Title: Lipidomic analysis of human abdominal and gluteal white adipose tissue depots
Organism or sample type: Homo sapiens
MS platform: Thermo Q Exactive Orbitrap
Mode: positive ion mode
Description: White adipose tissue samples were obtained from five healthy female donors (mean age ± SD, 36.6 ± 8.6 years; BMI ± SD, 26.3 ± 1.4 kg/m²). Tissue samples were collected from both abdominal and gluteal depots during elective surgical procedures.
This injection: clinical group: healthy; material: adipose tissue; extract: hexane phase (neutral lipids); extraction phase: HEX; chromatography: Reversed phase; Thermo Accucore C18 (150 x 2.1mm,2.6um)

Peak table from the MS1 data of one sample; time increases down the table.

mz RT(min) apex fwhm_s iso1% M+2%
896.7980 32.61 4.4e5 13 - -
964.7851 32.61 3.9e5 13 - -
855.8291 32.61 3.8e5 13 - -
474.9408 32.61 3.8e5 16 - -
365.2776 32.61 3.6e5 13 - -
365.1058 32.61 3.5e5 13 - -
890.7807 32.61 3.3e5 539 - -
542.9284 32.61 2.9e5 13 - -
923.8159 32.61 2.8e5 11 - -
1032.7722 32.61 2.7e5 11 - -
610.9157 32.61 2.6e5 13 - -
892.7950 32.61 2.6e5 533 - -
991.8040 32.61 2.5e5 11 - -
746.8905 32.61 2.2e5 13 - -
406.9531 32.61 2.2e5 13 - -
1100.7594 32.61 2.0e5 13 - -
304.1547 32.61 2.0e5 533 - -
678.9029 32.61 2.0e5 11 - -
611.5452 32.61 1.9e5 597 - -
830.8086 32.61 1.9e5 29 - -
862.7498 32.61 1.8e5 330 57 -
651.3359 32.61 1.5e5 186 - -
271.1885 32.61 1.5e5 32 - -
294.2408 32.61 1.5e5 64 - -
317.1153 32.61 1.4e5 103 - -
289.1781 32.61 1.2e5 319 - -
457.2766 32.61 1.2e5 32 - -
623.3046 32.61 1.1e5 90 - -
866.7774 32.61 9.9e4 255 - -
446.8883 32.65 1.3e6 11 - -
1110.7895 32.65 1.2e6 11 - -
804.8455 32.65 1.1e6 11 - -
256.9623 32.65 9.4e5 16 - -
378.9007 32.65 9.1e5 11 - -
514.8761 32.65 8.3e5 11 - -
1178.7777 32.65 7.7e5 11 - -
582.8633 32.65 6.8e5 11 - -
273.1676 32.65 6.8e5 24 - -
650.8508 32.65 5.9e5 11 - -
460.9250 32.65 5.6e5 13 - -
718.8384 32.65 5.5e5 11 - -
528.9128 32.65 4.7e5 13 - -
351.0997 32.65 4.7e5 21 - -
786.8258 32.65 4.5e5 8 - -
854.8128 32.65 4.1e5 8 - -
596.9001 32.65 3.8e5 13 - -
664.8873 32.65 3.7e5 11 - -
732.8745 32.65 2.9e5 13 - -
800.8627 32.65 2.9e5 11 - -
392.9373 32.65 2.8e5 13 - -
880.8204 32.65 2.7e5 11 - -
255.9783 32.65 2.2e5 8 - -
257.1364 32.65 2.0e5 35 - -
261.1107 32.65 1.9e5 96 - -
807.8229 32.65 1.7e5 11 - -
739.8354 32.65 1.5e5 11 - -
936.8405 32.65 1.1e5 11 - -
917.7998 32.65 1.1e5 218 - -
261.1312 32.65 1.1e5 19 - -
315.1784 32.65 1.0e5 21 - -
368.8833 32.70 1.4e6 16 - -
436.8711 32.70 1.3e6 16 - -
504.8589 32.70 1.0e6 16 - -
572.8466 32.70 8.6e5 16 - -
640.8338 32.70 6.7e5 13 - -
708.8212 32.70 5.5e5 13 - -
776.8081 32.70 4.2e5 13 - -
912.7827 32.70 3.5e5 11 - -
844.7956 32.70 3.4e5 13 - -
980.7703 32.70 2.7e5 11 - -
399.1786 32.70 2.1e5 16 - -
340.9313 32.70 2.0e5 40 - -
1048.7580 32.70 2.0e5 11 - -
452.8451 32.70 1.5e5 16 - -
612.8827 32.70 1.5e5 19 - -
544.8951 32.70 1.5e5 22 - -
316.8698 32.70 1.2e5 22 - -
346.0099 32.70 1.2e5 8 - -
255.2198 32.70 1.0e5 13 - -
439.1738 32.70 9.2e4 13 - -
467.2050 32.70 8.3e4 13 - -
680.8697 32.74 1.1e5 13 - -
816.8447 32.74 9.9e4 13 - -
748.8567 32.74 9.8e4 13 - -
258.1107 32.74 8.2e4 14 - -
408.9201 32.79 2.2e5 24 - -
476.9076 32.79 1.6e5 27 - -
292.1718 32.79 1.0e5 19 - -
714.7779 32.79 9.8e4 11 - -
314.0980 32.79 9.2e4 11 - -
272.9449 32.83 3.1e5 24 - -
442.8278 32.83 2.5e5 19 - -
510.8157 32.83 2.2e5 16 - -
578.8032 32.83 1.7e5 16 - -
646.7895 32.83 1.3e5 14 - -
550.8527 32.83 1.1e5 16 - -
618.8397 32.83 1.0e5 13 - -
252.1600 32.83 8.2e4 41 - -
252.1235 32.83 5.4e4 36 - -
453.8617 32.83 5.2e4 14 - -
312.2257 32.83 4.6e4 57 - -
274.9425 32.83 4.6e4 13 - -
294.2149 32.83 3.8e4 49 - -
306.8523 32.88 4.4e5 19 - -
374.8399 32.88 3.0e5 16 - -
414.8774 32.88 1.3e5 19 - -
482.8650 32.88 1.2e5 16 - -
254.1392 32.88 1.1e5 57 - -
448.7843 32.88 8.9e4 16 - -
516.7723 32.88 8.8e4 11 - -
634.8174 32.88 8.0e4 14 - -
638.4058 32.88 7.6e4 25 - -
629.4007 32.88 7.5e4 25 - -
702.8045 32.88 7.2e4 14 - -
673.6268 32.88 6.7e4 33 - -
673.4265 32.88 6.3e4 44 - -
656.0161 32.88 6.1e4 27 - -
611.7893 32.88 5.7e4 22 - -
700.0422 32.88 5.4e4 60 - -
655.8160 32.88 5.2e4 52 - -
556.8094 32.88 5.2e4 11 - -
629.5993 32.88 5.2e4 25 - -
586.2074 32.88 5.0e4 55 - -
594.1793 32.88 4.8e4 16 - -
620.7956 32.88 4.8e4 16 - -
844.7394 32.88 4.7e4 19 - -
284.8704 32.92 3.2e5 22 - -
424.8977 32.92 2.1e5 22 - -
498.8421 32.92 1.5e5 19 - -
346.8891 32.92 1.5e5 22 - -
404.8202 32.92 1.4e5 19 - -
566.8296 32.92 1.3e5 16 - -
426.8022 32.92 1.2e5 19 - -
572.7862 32.92 8.1e4 14 - -
420.8341 32.92 6.8e4 16 - -
488.8217 32.92 6.2e4 14 - -
682.4319 32.92 6.1e4 49 - -
638.2052 32.92 6.0e4 36 - -
664.8217 32.92 5.8e4 36 - -
322.8263 32.92 5.8e4 16 - -
601.0503 32.92 5.7e4 47 - -
647.0102 32.92 5.7e4 30 - -
699.8415 32.92 5.3e4 65 - -
690.8347 32.92 5.2e4 16 - -
717.4526 32.92 5.2e4 65 - -
637.9057 32.92 4.9e4 57 - -
647.2108 32.92 4.9e4 33 - -
571.5320 32.92 4.3e4 38 - -
848.5311 32.92 4.3e4 25 - -
793.2479 32.92 4.2e4 22 - -
622.7285 32.92 3.5e4 28 - -
430.8544 32.97 2.2e5 22 - -
278.9014 32.97 1.6e5 25 - -
382.8380 32.97 1.4e5 22 - -
352.8457 32.97 1.1e5 22 - -
504.7988 32.97 1.0e5 19 - -
623.0630 32.97 7.9e4 44 - -
608.2203 32.97 6.9e4 60 - -
615.5576 32.97 6.6e4 63 72 -
682.2315 32.97 6.1e4 52 - -
544.8360 32.97 5.6e4 19 - -
330.8634 32.97 5.5e4 16 - -
608.0535 32.97 4.8e4 47 - -
726.4583 32.97 4.7e4 73 - -
659.7516 32.97 4.4e4 57 - -
578.8698 32.97 4.4e4 55 - -
502.7898 32.97 4.4e4 11 - -
612.8228 32.97 4.2e4 11 - -
761.6792 32.97 3.7e4 19 - -
262.8885 33.01 2.5e5 30 - -
436.8109 33.01 1.5e5 19 - -
476.8485 33.01 7.4e4 22 - -
708.6457 33.01 6.5e4 41 - -
470.8916 33.01 6.1e4 22 - -
270.9716 33.01 5.7e4 25 - -
652.2469 33.01 5.7e4 22 - -
510.7550 33.01 5.1e4 11 - -
628.8004 33.01 5.0e4 25 - -
538.8788 33.01 5.0e4 16 - -
700.2429 33.01 5.0e4 22 - -
699.6414 33.01 4.3e4 14 - -
562.7163 33.01 4.3e4 14 - -
752.8737 33.01 4.3e4 36 - -
637.4045 33.01 3.8e4 16 - -
682.6327 33.01 3.6e4 16 - -
488.7729 33.01 3.5e4 11 - -
368.8230 33.06 2.0e5 30 - -
420.7840 33.06 8.3e4 27 - -
408.8609 33.06 7.5e4 33 - -
593.3784 33.06 7.4e4 39 86 -
566.7695 33.06 5.6e4 30 - -
600.8828 33.06 5.3e4 76 - -
378.8405 33.06 5.0e4 47 - -
717.6525 33.06 5.0e4 49 - -
644.9086 33.06 5.0e4 95 79 -
482.8052 33.06 4.9e4 19 - -
593.5453 33.06 4.9e4 73 104 -
708.8474 33.06 4.9e4 63 - -
540.7349 33.06 4.4e4 17 - -
634.7568 33.06 4.0e4 14 - -
